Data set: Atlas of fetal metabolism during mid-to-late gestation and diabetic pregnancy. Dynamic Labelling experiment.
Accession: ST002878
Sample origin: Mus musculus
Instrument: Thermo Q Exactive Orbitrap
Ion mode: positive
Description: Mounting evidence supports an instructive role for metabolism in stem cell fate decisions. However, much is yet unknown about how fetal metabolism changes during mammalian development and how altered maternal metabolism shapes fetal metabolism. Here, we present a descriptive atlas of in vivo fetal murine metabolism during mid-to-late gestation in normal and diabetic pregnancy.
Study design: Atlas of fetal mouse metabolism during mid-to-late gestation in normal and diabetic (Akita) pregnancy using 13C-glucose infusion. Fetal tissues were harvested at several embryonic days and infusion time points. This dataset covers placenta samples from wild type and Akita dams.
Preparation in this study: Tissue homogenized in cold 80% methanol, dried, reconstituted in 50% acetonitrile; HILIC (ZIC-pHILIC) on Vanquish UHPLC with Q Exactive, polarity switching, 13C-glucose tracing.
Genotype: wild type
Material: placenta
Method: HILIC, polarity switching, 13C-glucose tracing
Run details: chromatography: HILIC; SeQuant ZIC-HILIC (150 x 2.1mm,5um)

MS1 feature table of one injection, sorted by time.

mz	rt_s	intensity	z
84.081	874	9.2e3	-
189.123	874	7.8e3	-
189.148	874	5.6e3	-
317.996	874	5.5e3	-
202.933	874	4.7e3	-
199.143	874	3.5e3	-
209.059	874	3.3e3	-
188.128	874	3.3e3	-
134.044	874	2.9e3	-
216.122	874	2.8e3	-
96.045	874	2.8e3	-
166.086	874	2.5e3	-
185.990	874	2.3e3	-
234.917	878	4.7e4	-
215.138	878	5.1e3	-
126.054	878	4.4e3	-
163.115	878	3.9e3	-
115.087	878	3.8e3	-
155.081	878	3.4e3	-
172.169	878	3.3e3	-
161.136	878	3.0e3	-
223.168	878	2.8e3	-
201.112	878	2.5e3	-
130.957	878	2.3e3	-
146.165	881	1.7e4	-
122.071	881	7.1e3	-
158.165	881	4.4e3	-
215.015	881	3.1e3	-
177.127	881	2.7e3	-
101.079	884	2.8e3	-
144.047	884	2.7e3	-
275.257	884	2.2e3	-
240.170	888	3.1e3	-
382.844	888	2.7e3	-
252.162	891	2.3e4	2
339.343	894	2.9e3	-
318.899	894	2.3e3	-
344.890	898	5.9e3	-
256.058	898	4.9e3	-
212.114	898	4.0e3	-
332.867	898	2.8e3	-
170.081	898	2.7e3	-
98.984	898	2.6e3	-
213.184	898	2.6e3	-
126.066	898	2.5e3	-
285.179	898	2.5e3	-
227.138	898	2.4e3	-
292.034	901	3.1e3	-
322.878	901	2.9e3	-
271.225	901	2.6e3	-
149.117	901	2.6e3	-
291.169	901	2.2e3	-
112.108	905	7.2e3	-
126.055	905	4.0e3	-
133.086	905	3.5e3	-
227.200	905	2.9e3	-
186.185	905	2.2e3	-
200.200	905	2.2e3	-
195.137	908	3.0e3	-
202.068	911	6.0e3	-
110.096	915	2.9e3	-
140.107	915	2.9e3	-
292.875	918	3.1e3	-
452.319	918	2.8e3	-
102.128	918	2.1e3	-
200.128	921	2.3e3	-
223.168	921	2.2e3	-
115.087	925	2.9e3	-
158.620	928	5.2e3	-
354.209	928	3.2e3	-
194.136	928	2.7e3	-
224.127	928	2.6e3	-
130.122	928	2.5e3	-
85.065	928	2.4e3	-
370.184	928	2.2e3	-
212.081	932	1.2e4	-
191.163	932	2.5e3	-
138.017	932	2.3e3	-
199.096	935	3.1e3	-
85.076	935	2.4e3	-
234.088	938	3.9e3	-
228.006	938	2.8e3	-
235.074	938	2.2e3	-
149.132	938	2.2e3	-
299.257	942	2.7e3	-
232.040	942	2.6e3	-
88.022	942	2.1e3	-
313.982	945	3.5e3	-
225.184	945	2.3e3	-
212.077	948	6.4e3	-
193.158	948	4.1e3	-
93.070	948	3.4e3	-
418.891	948	2.5e3	-
317.941	948	2.4e3	-
303.902	948	2.3e3	-
314.178	952	3.2e3	-
253.179	952	2.6e3	-
96.045	955	2.7e3	-
177.102	959	1.6e4	-
212.080	959	1.2e4	-
